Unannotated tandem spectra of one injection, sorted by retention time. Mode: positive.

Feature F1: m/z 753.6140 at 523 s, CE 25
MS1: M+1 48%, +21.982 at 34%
m/z = 86.0971 intensity = 46, m/z = 184.0735 intensity = 999, m/z = 753.6131 intensity = 88

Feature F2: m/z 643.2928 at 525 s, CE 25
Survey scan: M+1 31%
m/z = 83.0415 intensity = 10, m/z = 90.8622 intensity = 10, m/z = 197.0197 intensity = 11, m/z = 529.5397 intensity = 11, m/z = 643.2928 intensity = 999

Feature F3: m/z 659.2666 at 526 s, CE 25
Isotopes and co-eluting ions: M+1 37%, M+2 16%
m/z = 170.8572 intensity = 185, m/z = 580.7218 intensity = 300, m/z = 580.8055 intensity = 444, m/z = 659.2665 intensity = 999

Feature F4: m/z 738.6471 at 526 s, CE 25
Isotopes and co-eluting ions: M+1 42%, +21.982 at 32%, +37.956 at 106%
m/z = 120.9666 intensity = 63, m/z = 164.0083 intensity = 131, m/z = 184.0735 intensity = 999, m/z = 575.5009 intensity = 43, m/z = 597.4861 intensity = 68

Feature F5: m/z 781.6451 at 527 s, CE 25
m/z = 86.0971 intensity = 312, m/z = 146.9819 intensity = 675, m/z = 184.0737 intensity = 127, m/z = 212.1047 intensity = 999, m/z = 576.5061 intensity = 163, m/z = 597.4871 intensity = 80, m/z = 598.4893 intensity = 484, m/z = 722.4811 intensity = 287, m/z = 781.6518 intensity = 63

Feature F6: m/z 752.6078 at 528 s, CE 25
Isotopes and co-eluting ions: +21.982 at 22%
m/z = 86.0971 intensity = 41, m/z = 184.0735 intensity = 999

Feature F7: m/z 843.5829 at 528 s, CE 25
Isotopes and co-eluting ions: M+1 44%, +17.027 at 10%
m/z = 86.0971 intensity = 247, m/z = 146.9819 intensity = 799, m/z = 570.5479 intensity = 203, m/z = 592.5295 intensity = 634, m/z = 716.5222 intensity = 521, m/z = 775.5954 intensity = 999

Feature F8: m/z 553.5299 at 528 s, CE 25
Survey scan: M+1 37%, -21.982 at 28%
m/z = 97.4827 intensity = 15, m/z = 167.8601 intensity = 6, m/z = 307.7638 intensity = 5, m/z = 553.5300 intensity = 999

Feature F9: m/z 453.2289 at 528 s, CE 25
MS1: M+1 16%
m/z = 85.3605 intensity = 50, m/z = 95.5705 intensity = 53, m/z = 97.4846 intensity = 246, m/z = 101.7782 intensity = 63, m/z = 102.1282 intensity = 999, m/z = 143.7356 intensity = 49, m/z = 273.3929 intensity = 59

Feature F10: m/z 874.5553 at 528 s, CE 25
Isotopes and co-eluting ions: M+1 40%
m/z = 86.0971 intensity = 274, m/z = 146.9820 intensity = 999, m/z = 172.8849 intensity = 59, m/z = 264.1761 intensity = 57, m/z = 592.5306 intensity = 92, m/z = 601.5181 intensity = 200, m/z = 623.5010 intensity = 824, m/z = 626.8874 intensity = 75, m/z = 747.4954 intensity = 451, m/z = 806.5684 intensity = 863

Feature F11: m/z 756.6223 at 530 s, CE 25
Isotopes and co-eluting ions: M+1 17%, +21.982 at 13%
m/z = 86.0971 intensity = 51, m/z = 184.0735 intensity = 999, m/z = 185.0770 intensity = 369, m/z = 186.0780 intensity = 285, m/z = 756.6232 intensity = 58

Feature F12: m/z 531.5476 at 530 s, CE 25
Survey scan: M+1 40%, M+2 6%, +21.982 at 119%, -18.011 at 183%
m/z = 259.3128 intensity = 102, m/z = 271.3127 intensity = 999, m/z = 289.3235 intensity = 125, m/z = 513.5377 intensity = 77

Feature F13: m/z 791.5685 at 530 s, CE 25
m/z = 86.0971 intensity = 391, m/z = 162.9559 intensity = 999, m/z = 184.0735 intensity = 155, m/z = 570.5477 intensity = 68, m/z = 732.4964 intensity = 580, m/z = 791.5694 intensity = 356

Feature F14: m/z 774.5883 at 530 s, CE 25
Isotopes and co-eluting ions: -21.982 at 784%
m/z = 86.0971 intensity = 313, m/z = 146.9820 intensity = 999, m/z = 569.5417 intensity = 208, m/z = 591.5235 intensity = 566, m/z = 715.5153 intensity = 359, m/z = 774.5888 intensity = 358

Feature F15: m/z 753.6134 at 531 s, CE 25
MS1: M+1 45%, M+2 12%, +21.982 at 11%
m/z = 86.0971 intensity = 44, m/z = 184.0735 intensity = 999

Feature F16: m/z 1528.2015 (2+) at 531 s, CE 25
m/z = 86.0971 intensity = 162, m/z = 86.1775 intensity = 55, m/z = 146.9819 intensity = 290, m/z = 198.0891 intensity = 49, m/z = 570.5475 intensity = 82, m/z = 592.5295 intensity = 346, m/z = 716.5220 intensity = 408, m/z = 775.5956 intensity = 999, m/z = 776.5985 intensity = 69, m/z = 1528.2037 intensity = 147

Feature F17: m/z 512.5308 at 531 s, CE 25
m/z = 258.3065 intensity = 103, m/z = 270.3064 intensity = 999, m/z = 288.3169 intensity = 139, m/z = 512.5322 intensity = 57

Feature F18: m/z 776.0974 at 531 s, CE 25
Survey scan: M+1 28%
m/z = 86.0971 intensity = 299, m/z = 146.9819 intensity = 999, m/z = 570.5475 intensity = 118, m/z = 571.5512 intensity = 137, m/z = 592.5298 intensity = 292, m/z = 593.5334 intensity = 327, m/z = 716.5223 intensity = 132, m/z = 717.5254 intensity = 201

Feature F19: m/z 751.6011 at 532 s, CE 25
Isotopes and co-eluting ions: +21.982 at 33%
m/z = 86.0971 intensity = 43, m/z = 184.0735 intensity = 999

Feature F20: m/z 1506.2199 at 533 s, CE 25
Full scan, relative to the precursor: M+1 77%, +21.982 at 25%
m/z = 86.0971 intensity = 47, m/z = 184.0734 intensity = 999, m/z = 753.6132 intensity = 157

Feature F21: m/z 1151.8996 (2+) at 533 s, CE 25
m/z = 86.0971 intensity = 278, m/z = 146.9819 intensity = 699, m/z = 570.5474 intensity = 155, m/z = 592.5297 intensity = 507, m/z = 593.5337 intensity = 188, m/z = 716.5222 intensity = 482, m/z = 717.5251 intensity = 205, m/z = 775.5955 intensity = 999, m/z = 776.5987 intensity = 500, m/z = 777.6022 intensity = 68

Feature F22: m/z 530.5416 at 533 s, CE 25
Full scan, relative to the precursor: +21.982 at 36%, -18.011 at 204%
m/z = 258.3065 intensity = 129, m/z = 270.3063 intensity = 999, m/z = 288.3170 intensity = 134, m/z = 512.5301 intensity = 72

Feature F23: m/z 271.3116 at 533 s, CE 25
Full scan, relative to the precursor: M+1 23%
m/z = 82.0659 intensity = 19, m/z = 271.3126 intensity = 999

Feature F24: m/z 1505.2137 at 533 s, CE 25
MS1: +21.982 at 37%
m/z = 86.0971 intensity = 44, m/z = 184.0735 intensity = 999, m/z = 752.6072 intensity = 72, m/z = 753.6135 intensity = 85

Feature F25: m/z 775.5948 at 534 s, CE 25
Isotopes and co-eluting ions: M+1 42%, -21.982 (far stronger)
m/z = 86.0971 intensity = 327, m/z = 146.9820 intensity = 999, m/z = 570.5476 intensity = 249, m/z = 592.5297 intensity = 666, m/z = 716.5222 intensity = 429, m/z = 775.5956 intensity = 430

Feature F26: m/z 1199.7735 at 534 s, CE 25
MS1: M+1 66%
m/z = 146.9822 intensity = 5, m/z = 219.1743 intensity = 22, m/z = 299.9133 intensity = 5, m/z = 299.9494 intensity = 19, m/z = 899.6072 intensity = 7, m/z = 921.5822 intensity = 34, m/z = 1184.7626 intensity = 7, m/z = 1199.7743 intensity = 999

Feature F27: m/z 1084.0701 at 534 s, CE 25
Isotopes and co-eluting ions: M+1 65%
m/z = 553.5300 intensity = 999

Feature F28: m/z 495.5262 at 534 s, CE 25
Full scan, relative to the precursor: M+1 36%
m/z = 271.3126 intensity = 999, m/z = 495.5266 intensity = 65

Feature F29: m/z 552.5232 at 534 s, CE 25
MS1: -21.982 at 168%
m/z = 138.1227 intensity = 5, m/z = 138.1337 intensity = 9, m/z = 552.5239 intensity = 999

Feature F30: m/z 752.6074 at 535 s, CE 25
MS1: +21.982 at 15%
m/z = 184.0735 intensity = 999

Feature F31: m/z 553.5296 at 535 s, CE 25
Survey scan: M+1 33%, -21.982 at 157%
m/z = 553.5298 intensity = 999, m/z = 553.7051 intensity = 5

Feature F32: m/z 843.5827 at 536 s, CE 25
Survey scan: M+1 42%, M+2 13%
m/z = 86.0971 intensity = 251, m/z = 146.9819 intensity = 732, m/z = 570.5477 intensity = 194, m/z = 592.5295 intensity = 623, m/z = 716.5222 intensity = 503, m/z = 775.5956 intensity = 999

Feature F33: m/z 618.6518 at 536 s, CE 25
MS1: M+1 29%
m/z = 83.9959 intensity = 64, m/z = 88.1128 intensity = 999, m/z = 119.8896 intensity = 62, m/z = 295.9331 intensity = 77, m/z = 341.7688 intensity = 67, m/z = 389.7073 intensity = 67, m/z = 440.3930 intensity = 65, m/z = 455.0677 intensity = 81

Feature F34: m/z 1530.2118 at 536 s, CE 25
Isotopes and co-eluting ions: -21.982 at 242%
m/z = 86.0971 intensity = 492, m/z = 146.9819 intensity = 999, m/z = 184.0736 intensity = 211, m/z = 592.5295 intensity = 357, m/z = 593.5334 intensity = 467, m/z = 716.5237 intensity = 247, m/z = 717.5261 intensity = 377, m/z = 775.5946 intensity = 486, m/z = 776.5990 intensity = 811, m/z = 777.6028 intensity = 454

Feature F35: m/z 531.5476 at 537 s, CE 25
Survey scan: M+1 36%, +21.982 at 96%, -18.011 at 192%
m/z = 259.3124 intensity = 101, m/z = 271.3126 intensity = 999, m/z = 289.3237 intensity = 122, m/z = 513.5366 intensity = 74

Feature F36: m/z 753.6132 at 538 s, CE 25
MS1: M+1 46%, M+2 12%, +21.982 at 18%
m/z = 184.0735 intensity = 999, m/z = 185.0770 intensity = 147

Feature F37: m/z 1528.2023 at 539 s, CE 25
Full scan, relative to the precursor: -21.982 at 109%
m/z = 86.0971 intensity = 268, m/z = 86.1775 intensity = 57, m/z = 146.9819 intensity = 591, m/z = 184.0736 intensity = 109, m/z = 198.0893 intensity = 77, m/z = 570.5475 intensity = 181, m/z = 592.5297 intensity = 587, m/z = 716.5225 intensity = 472, m/z = 775.5955 intensity = 999, m/z = 1528.2068 intensity = 60

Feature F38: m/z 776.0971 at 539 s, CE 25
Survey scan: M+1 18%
m/z = 86.0971 intensity = 290, m/z = 146.9819 intensity = 999, m/z = 570.5475 intensity = 125, m/z = 571.5513 intensity = 119, m/z = 592.5296 intensity = 303, m/z = 593.5332 intensity = 322, m/z = 716.5224 intensity = 154, m/z = 717.5255 intensity = 215

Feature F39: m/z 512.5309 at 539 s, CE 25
m/z = 89.0602 intensity = 45, m/z = 133.0858 intensity = 51, m/z = 258.3071 intensity = 120, m/z = 270.3062 intensity = 999, m/z = 288.3171 intensity = 135, m/z = 512.5275 intensity = 78

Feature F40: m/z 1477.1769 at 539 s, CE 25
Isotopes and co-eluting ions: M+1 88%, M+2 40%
m/z = 86.0972 intensity = 159, m/z = 146.9820 intensity = 503, m/z = 184.0735 intensity = 62, m/z = 570.5480 intensity = 151, m/z = 592.5302 intensity = 470, m/z = 716.5232 intensity = 485, m/z = 775.5957 intensity = 999

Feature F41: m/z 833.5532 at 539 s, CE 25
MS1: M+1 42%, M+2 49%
m/z = 86.0971 intensity = 395, m/z = 146.9819 intensity = 999, m/z = 184.0731 intensity = 88, m/z = 570.5477 intensity = 156, m/z = 592.5289 intensity = 459, m/z = 628.5403 intensity = 90, m/z = 650.5204 intensity = 418, m/z = 716.5217 intensity = 430, m/z = 774.5112 intensity = 210, m/z = 775.5949 intensity = 899

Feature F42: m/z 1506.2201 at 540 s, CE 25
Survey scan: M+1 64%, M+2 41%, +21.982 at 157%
m/z = 86.0971 intensity = 62, m/z = 184.0735 intensity = 999, m/z = 753.6137 intensity = 146

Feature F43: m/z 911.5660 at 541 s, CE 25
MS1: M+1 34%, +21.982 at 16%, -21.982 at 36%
m/z = 86.0971 intensity = 189, m/z = 146.9819 intensity = 445, m/z = 283.0190 intensity = 999, m/z = 570.5456 intensity = 129, m/z = 592.5291 intensity = 346, m/z = 629.5455 intensity = 86, m/z = 651.5301 intensity = 196, m/z = 716.5242 intensity = 352, m/z = 775.5959 intensity = 619, m/z = 911.5569 intensity = 137

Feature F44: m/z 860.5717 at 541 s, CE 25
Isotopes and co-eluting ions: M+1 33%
m/z = 86.0971 intensity = 259, m/z = 146.9818 intensity = 608, m/z = 162.9557 intensity = 44, m/z = 184.0735 intensity = 901, m/z = 570.5477 intensity = 179, m/z = 592.5294 intensity = 476, m/z = 716.5223 intensity = 424, m/z = 775.4575 intensity = 47, m/z = 775.5959 intensity = 999, m/z = 792.4813 intensity = 53

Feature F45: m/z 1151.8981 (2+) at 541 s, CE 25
m/z = 86.0970 intensity = 254, m/z = 97.4835 intensity = 51, m/z = 146.9821 intensity = 621, m/z = 570.5479 intensity = 141, m/z = 592.5314 intensity = 367, m/z = 593.5294 intensity = 105, m/z = 716.5222 intensity = 470, m/z = 717.5184 intensity = 135, m/z = 775.5958 intensity = 999, m/z = 776.5998 intensity = 288

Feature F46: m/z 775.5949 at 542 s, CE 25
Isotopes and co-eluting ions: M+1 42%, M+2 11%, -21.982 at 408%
m/z = 86.0971 intensity = 300, m/z = 146.9819 intensity = 999, m/z = 570.5475 intensity = 241, m/z = 592.5296 intensity = 638, m/z = 716.5222 intensity = 402, m/z = 775.5957 intensity = 412

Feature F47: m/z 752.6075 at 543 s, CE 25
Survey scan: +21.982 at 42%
m/z = 86.0971 intensity = 41, m/z = 184.0735 intensity = 999

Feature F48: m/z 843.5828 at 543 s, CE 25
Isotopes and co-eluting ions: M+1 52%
m/z = 86.0971 intensity = 222, m/z = 146.9819 intensity = 668, m/z = 570.5480 intensity = 220, m/z = 592.5297 intensity = 557, m/z = 716.5225 intensity = 471, m/z = 775.5955 intensity = 999

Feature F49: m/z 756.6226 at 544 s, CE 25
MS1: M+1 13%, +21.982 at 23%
m/z = 86.0972 intensity = 66, m/z = 184.0736 intensity = 999, m/z = 185.0771 intensity = 357, m/z = 186.0780 intensity = 273

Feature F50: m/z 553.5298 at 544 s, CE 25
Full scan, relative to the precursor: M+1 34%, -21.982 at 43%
m/z = 97.4796 intensity = 23, m/z = 97.4867 intensity = 13, m/z = 553.5302 intensity = 999

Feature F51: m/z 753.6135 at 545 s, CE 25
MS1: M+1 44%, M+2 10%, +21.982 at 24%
m/z = 184.0735 intensity = 999

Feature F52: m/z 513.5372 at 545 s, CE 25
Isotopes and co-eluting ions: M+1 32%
m/z = 259.3127 intensity = 112, m/z = 271.3126 intensity = 999, m/z = 289.3236 intensity = 140, m/z = 513.5426 intensity = 55

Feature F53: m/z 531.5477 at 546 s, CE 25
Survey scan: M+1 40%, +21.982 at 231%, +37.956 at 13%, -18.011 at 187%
m/z = 145.8558 intensity = 88, m/z = 172.8170 intensity = 103, m/z = 259.3121 intensity = 142, m/z = 271.3128 intensity = 999, m/z = 289.3223 intensity = 244

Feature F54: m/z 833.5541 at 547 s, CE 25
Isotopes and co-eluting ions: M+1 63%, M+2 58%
m/z = 86.0971 intensity = 364, m/z = 146.9818 intensity = 999, m/z = 184.0734 intensity = 118, m/z = 570.5464 intensity = 130, m/z = 592.5293 intensity = 523, m/z = 628.5337 intensity = 80, m/z = 650.5208 intensity = 446, m/z = 716.5223 intensity = 458, m/z = 774.5093 intensity = 270, m/z = 775.5950 intensity = 905

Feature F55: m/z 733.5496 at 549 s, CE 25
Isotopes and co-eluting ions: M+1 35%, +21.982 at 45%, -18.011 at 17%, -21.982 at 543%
m/z = 120.9665 intensity = 438, m/z = 145.9975 intensity = 45, m/z = 164.0084 intensity = 969, m/z = 184.0735 intensity = 999, m/z = 185.0772 intensity = 138, m/z = 570.5475 intensity = 353, m/z = 592.5292 intensity = 492, m/z = 690.5063 intensity = 209, m/z = 733.5497 intensity = 325

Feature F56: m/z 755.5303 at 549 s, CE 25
m/z = 86.0971 intensity = 43, m/z = 184.0735 intensity = 999, m/z = 185.0771 intensity = 261, m/z = 186.0780 intensity = 117

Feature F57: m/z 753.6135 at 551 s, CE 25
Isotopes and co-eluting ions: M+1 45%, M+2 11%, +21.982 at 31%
m/z = 184.0736 intensity = 999

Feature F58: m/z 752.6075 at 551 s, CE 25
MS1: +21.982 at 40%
m/z = 184.0736 intensity = 999

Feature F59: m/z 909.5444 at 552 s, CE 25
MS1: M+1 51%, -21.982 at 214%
m/z = 286.9905 intensity = 999, m/z = 305.0017 intensity = 42, m/z = 463.2172 intensity = 47, m/z = 909.5444 intensity = 614

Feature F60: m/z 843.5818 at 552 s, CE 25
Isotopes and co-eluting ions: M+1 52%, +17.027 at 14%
m/z = 86.0972 intensity = 274, m/z = 146.9820 intensity = 707, m/z = 570.5485 intensity = 207, m/z = 592.5295 intensity = 581, m/z = 716.5223 intensity = 547, m/z = 775.5964 intensity = 999, m/z = 784.5275 intensity = 84

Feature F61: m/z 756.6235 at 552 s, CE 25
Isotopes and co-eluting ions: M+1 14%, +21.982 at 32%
m/z = 86.0972 intensity = 108, m/z = 146.9819 intensity = 150, m/z = 162.9557 intensity = 50, m/z = 184.0736 intensity = 999, m/z = 185.0772 intensity = 294, m/z = 186.0781 intensity = 263, m/z = 551.5028 intensity = 49, m/z = 573.4830 intensity = 63, m/z = 697.4659 intensity = 96

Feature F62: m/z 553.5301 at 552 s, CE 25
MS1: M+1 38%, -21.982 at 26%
m/z = 109.1227 intensity = 18, m/z = 139.0809 intensity = 19, m/z = 417.9711 intensity = 21, m/z = 527.9971 intensity = 26, m/z = 553.5298 intensity = 999

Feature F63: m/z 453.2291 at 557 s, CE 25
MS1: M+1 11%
m/z = 102.1282 intensity = 999

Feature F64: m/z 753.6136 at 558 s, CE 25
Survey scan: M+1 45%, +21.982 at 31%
m/z = 86.0971 intensity = 45, m/z = 184.0734 intensity = 999

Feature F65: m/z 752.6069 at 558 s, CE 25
m/z = 164.0083 intensity = 44, m/z = 184.0735 intensity = 999, m/z = 388.2931 intensity = 54, m/z = 389.2957 intensity = 46

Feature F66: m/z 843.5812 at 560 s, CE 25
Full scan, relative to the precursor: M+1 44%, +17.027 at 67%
m/z = 86.0971 intensity = 270, m/z = 146.9819 intensity = 809, m/z = 184.0732 intensity = 41, m/z = 256.2651 intensity = 58, m/z = 570.5466 intensity = 221, m/z = 592.5298 intensity = 667, m/z = 716.5235 intensity = 632, m/z = 775.5988 intensity = 999, m/z = 784.5252 intensity = 61, m/z = 843.5906 intensity = 113

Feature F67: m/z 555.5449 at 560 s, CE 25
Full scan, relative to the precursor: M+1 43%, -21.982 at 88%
m/z = 254.8053 intensity = 20, m/z = 284.2952 intensity = 20, m/z = 327.3456 intensity = 43, m/z = 555.5457 intensity = 999

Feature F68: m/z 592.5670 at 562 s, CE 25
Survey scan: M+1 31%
m/z = 88.0763 intensity = 94, m/z = 98.1207 intensity = 51, m/z = 129.1498 intensity = 49, m/z = 283.2636 intensity = 406, m/z = 323.3871 intensity = 61, m/z = 336.3261 intensity = 449, m/z = 475.4236 intensity = 51, m/z = 580.6631 intensity = 110, m/z = 580.7451 intensity = 127, m/z = 592.5665 intensity = 999

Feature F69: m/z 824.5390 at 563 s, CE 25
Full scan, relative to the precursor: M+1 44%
m/z = 84.0613 intensity = 58, m/z = 86.0971 intensity = 284, m/z = 146.9818 intensity = 831, m/z = 184.0729 intensity = 92, m/z = 551.5043 intensity = 237, m/z = 573.4861 intensity = 521, m/z = 697.4780 intensity = 517, m/z = 756.5513 intensity = 999

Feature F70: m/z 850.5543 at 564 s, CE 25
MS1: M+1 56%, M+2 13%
m/z = 86.0971 intensity = 288, m/z = 86.9520 intensity = 67, m/z = 146.9819 intensity = 859, m/z = 577.5197 intensity = 201, m/z = 599.5012 intensity = 615, m/z = 723.4928 intensity = 515, m/z = 782.5674 intensity = 999

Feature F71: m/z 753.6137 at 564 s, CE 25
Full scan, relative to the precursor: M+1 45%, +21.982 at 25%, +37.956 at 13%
m/z = 86.0971 intensity = 45, m/z = 184.0734 intensity = 999

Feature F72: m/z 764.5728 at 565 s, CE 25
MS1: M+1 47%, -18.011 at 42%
m/z = 102.1283 intensity = 999, m/z = 184.0735 intensity = 394, m/z = 185.0771 intensity = 154, m/z = 186.0778 intensity = 172, m/z = 187.0815 intensity = 43, m/z = 579.5337 intensity = 63

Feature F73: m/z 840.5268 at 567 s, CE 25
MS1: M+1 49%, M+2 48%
m/z = 86.0970 intensity = 242, m/z = 86.9517 intensity = 55, m/z = 146.9820 intensity = 666, m/z = 577.5203 intensity = 153, m/z = 599.5016 intensity = 564, m/z = 723.4938 intensity = 486, m/z = 782.5674 intensity = 999

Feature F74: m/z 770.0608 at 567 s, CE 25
m/z = 86.0971 intensity = 62, m/z = 146.9818 intensity = 45, m/z = 184.0735 intensity = 999, m/z = 185.0770 intensity = 49

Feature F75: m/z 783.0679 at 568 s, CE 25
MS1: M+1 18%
m/z = 86.0971 intensity = 280, m/z = 146.9819 intensity = 999, m/z = 577.5195 intensity = 150, m/z = 578.5225 intensity = 89, m/z = 599.5015 intensity = 370, m/z = 600.5048 intensity = 220, m/z = 723.4930 intensity = 216, m/z = 724.4966 intensity = 144

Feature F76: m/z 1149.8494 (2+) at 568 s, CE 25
m/z = 86.0971 intensity = 406, m/z = 146.9819 intensity = 999, m/z = 573.4851 intensity = 201, m/z = 599.5004 intensity = 530, m/z = 697.4791 intensity = 233, m/z = 723.4929 intensity = 487, m/z = 756.5517 intensity = 496, m/z = 757.5530 intensity = 262, m/z = 782.5676 intensity = 941, m/z = 783.5718 intensity = 419

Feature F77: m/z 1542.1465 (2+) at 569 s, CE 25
m/z = 86.0971 intensity = 164, m/z = 86.9520 intensity = 57, m/z = 146.9819 intensity = 297, m/z = 198.0892 intensity = 54, m/z = 577.5198 intensity = 92, m/z = 599.5017 intensity = 380, m/z = 723.4937 intensity = 400, m/z = 782.5675 intensity = 999, m/z = 1542.1462 intensity = 141

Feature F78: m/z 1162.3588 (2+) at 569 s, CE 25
m/z = 86.0971 intensity = 314, m/z = 146.9819 intensity = 745, m/z = 577.5193 intensity = 181, m/z = 578.5236 intensity = 61, m/z = 599.5014 intensity = 537, m/z = 600.5047 intensity = 194, m/z = 723.4937 intensity = 519, m/z = 724.4971 intensity = 216, m/z = 782.5675 intensity = 999, m/z = 783.5707 intensity = 480

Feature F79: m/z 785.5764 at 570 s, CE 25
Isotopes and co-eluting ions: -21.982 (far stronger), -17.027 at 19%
m/z = 86.0972 intensity = 135, m/z = 146.9819 intensity = 301, m/z = 148.9864 intensity = 59, m/z = 184.0735 intensity = 999, m/z = 185.0775 intensity = 42, m/z = 580.5257 intensity = 43, m/z = 601.5050 intensity = 51, m/z = 602.5107 intensity = 121, m/z = 726.5032 intensity = 102, m/z = 785.5774 intensity = 145

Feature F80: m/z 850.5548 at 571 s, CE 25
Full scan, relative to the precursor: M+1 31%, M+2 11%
m/z = 86.0971 intensity = 242, m/z = 86.9522 intensity = 57, m/z = 146.9819 intensity = 736, m/z = 577.5192 intensity = 192, m/z = 599.5014 intensity = 575, m/z = 723.4932 intensity = 503, m/z = 782.5673 intensity = 999

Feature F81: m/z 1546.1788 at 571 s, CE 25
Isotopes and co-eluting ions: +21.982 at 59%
m/z = 86.0971 intensity = 61, m/z = 184.0735 intensity = 999, m/z = 760.5848 intensity = 81, m/z = 786.6000 intensity = 79

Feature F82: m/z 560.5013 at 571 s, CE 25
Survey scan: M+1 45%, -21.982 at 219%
m/z = 560.5016 intensity = 999

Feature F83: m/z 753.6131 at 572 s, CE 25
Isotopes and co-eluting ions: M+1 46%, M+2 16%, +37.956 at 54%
m/z = 86.0971 intensity = 40, m/z = 184.0735 intensity = 999

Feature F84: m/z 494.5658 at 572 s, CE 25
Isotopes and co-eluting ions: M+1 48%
m/z = 97.4829 intensity = 11, m/z = 123.6445 intensity = 12, m/z = 494.5664 intensity = 999

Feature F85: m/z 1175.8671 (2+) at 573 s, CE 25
m/z = 86.0971 intensity = 405, m/z = 146.9819 intensity = 999, m/z = 599.5018 intensity = 487, m/z = 600.5055 intensity = 222, m/z = 625.5174 intensity = 273, m/z = 723.4940 intensity = 460, m/z = 782.5673 intensity = 834, m/z = 783.5706 intensity = 461, m/z = 808.5832 intensity = 449, m/z = 809.5845 intensity = 239

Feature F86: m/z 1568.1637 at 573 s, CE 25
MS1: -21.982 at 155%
m/z = 86.0971 intensity = 464, m/z = 146.9819 intensity = 999, m/z = 599.5019 intensity = 311, m/z = 625.5169 intensity = 302, m/z = 626.5205 intensity = 224, m/z = 723.4937 intensity = 238, m/z = 782.5671 intensity = 444, m/z = 783.5708 intensity = 381, m/z = 808.5827 intensity = 367, m/z = 809.5867 intensity = 363

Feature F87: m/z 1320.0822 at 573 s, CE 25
m/z = 86.0971 intensity = 265, m/z = 86.9519 intensity = 48, m/z = 146.9820 intensity = 796, m/z = 577.5196 intensity = 241, m/z = 599.5028 intensity = 690, m/z = 723.4933 intensity = 579, m/z = 782.4272 intensity = 45, m/z = 782.5677 intensity = 999

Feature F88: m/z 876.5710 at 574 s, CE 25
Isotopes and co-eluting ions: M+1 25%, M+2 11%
m/z = 86.0971 intensity = 250, m/z = 146.9819 intensity = 587, m/z = 603.5363 intensity = 167, m/z = 625.5174 intensity = 671, m/z = 749.5095 intensity = 542, m/z = 808.5825 intensity = 999

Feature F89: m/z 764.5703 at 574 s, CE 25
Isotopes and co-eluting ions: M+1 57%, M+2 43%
m/z = 102.1283 intensity = 999, m/z = 184.0735 intensity = 408, m/z = 185.0772 intensity = 175, m/z = 186.0780 intensity = 198

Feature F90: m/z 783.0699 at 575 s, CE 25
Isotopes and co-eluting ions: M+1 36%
m/z = 86.0971 intensity = 304, m/z = 95.0862 intensity = 41, m/z = 146.9819 intensity = 999, m/z = 577.5197 intensity = 160, m/z = 578.5234 intensity = 102, m/z = 599.5016 intensity = 367, m/z = 600.5048 intensity = 222, m/z = 723.4934 intensity = 195, m/z = 724.4974 intensity = 141

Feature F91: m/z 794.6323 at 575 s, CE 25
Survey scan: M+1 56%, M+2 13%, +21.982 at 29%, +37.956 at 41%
m/z = 86.0971 intensity = 41, m/z = 184.0735 intensity = 999

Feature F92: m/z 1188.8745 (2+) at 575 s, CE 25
m/z = 86.0971 intensity = 429, m/z = 146.9819 intensity = 999, m/z = 599.4995 intensity = 289, m/z = 625.5167 intensity = 473, m/z = 723.4945 intensity = 270, m/z = 749.5096 intensity = 421, m/z = 782.5645 intensity = 503, m/z = 783.5708 intensity = 241, m/z = 808.5833 intensity = 764, m/z = 809.5871 intensity = 430

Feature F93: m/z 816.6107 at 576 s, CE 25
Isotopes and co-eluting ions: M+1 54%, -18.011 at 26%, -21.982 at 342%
m/z = 86.0971 intensity = 182, m/z = 146.9818 intensity = 74, m/z = 631.5656 intensity = 137, m/z = 633.5427 intensity = 999, m/z = 757.5325 intensity = 360, m/z = 816.6075 intensity = 216

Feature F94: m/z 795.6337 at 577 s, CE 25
m/z = 86.0971 intensity = 66, m/z = 146.9819 intensity = 86, m/z = 184.0735 intensity = 999, m/z = 185.0770 intensity = 125

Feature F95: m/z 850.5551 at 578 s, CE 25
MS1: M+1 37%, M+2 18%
m/z = 86.0971 intensity = 274, m/z = 86.9521 intensity = 56, m/z = 146.9819 intensity = 770, m/z = 184.0736 intensity = 61, m/z = 577.5189 intensity = 202, m/z = 599.5017 intensity = 616, m/z = 723.4938 intensity = 556, m/z = 782.5674 intensity = 999

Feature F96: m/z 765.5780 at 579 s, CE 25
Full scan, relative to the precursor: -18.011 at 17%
m/z = 102.1283 intensity = 999, m/z = 103.1316 intensity = 162, m/z = 184.0733 intensity = 62

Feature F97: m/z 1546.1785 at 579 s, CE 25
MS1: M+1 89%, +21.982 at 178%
m/z = 86.0971 intensity = 70, m/z = 184.0735 intensity = 999, m/z = 760.5852 intensity = 72, m/z = 786.5992 intensity = 74

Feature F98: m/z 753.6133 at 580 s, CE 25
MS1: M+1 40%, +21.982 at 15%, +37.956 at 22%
m/z = 86.0971 intensity = 42, m/z = 184.0735 intensity = 999

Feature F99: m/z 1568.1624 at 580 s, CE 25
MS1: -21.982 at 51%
m/z = 86.0971 intensity = 468, m/z = 146.9820 intensity = 999, m/z = 599.5016 intensity = 355, m/z = 600.5077 intensity = 249, m/z = 625.5161 intensity = 267, m/z = 626.5209 intensity = 237, m/z = 782.5687 intensity = 465, m/z = 783.5707 intensity = 545, m/z = 808.5838 intensity = 537, m/z = 809.5866 intensity = 533

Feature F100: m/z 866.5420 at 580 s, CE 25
m/z = 86.0971 intensity = 329, m/z = 146.9819 intensity = 614, m/z = 603.5377 intensity = 174, m/z = 625.5174 intensity = 676, m/z = 681.5792 intensity = 50, m/z = 739.4555 intensity = 41, m/z = 749.3894 intensity = 42, m/z = 749.5098 intensity = 584, m/z = 808.5827 intensity = 999, m/z = 866.5439 intensity = 52

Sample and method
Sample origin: Homo sapiens
Instrument: Thermo Q Exactive Orbitrap
Sample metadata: blank injection
Genotype: control shRNA (shNC)
Strain: RCC4
Extract: methanol-chloroform lipid extraction
Medium: DMEM with 10% fetal bovine serum
Method: positive ion mode
Material: renal cancer cells
Study: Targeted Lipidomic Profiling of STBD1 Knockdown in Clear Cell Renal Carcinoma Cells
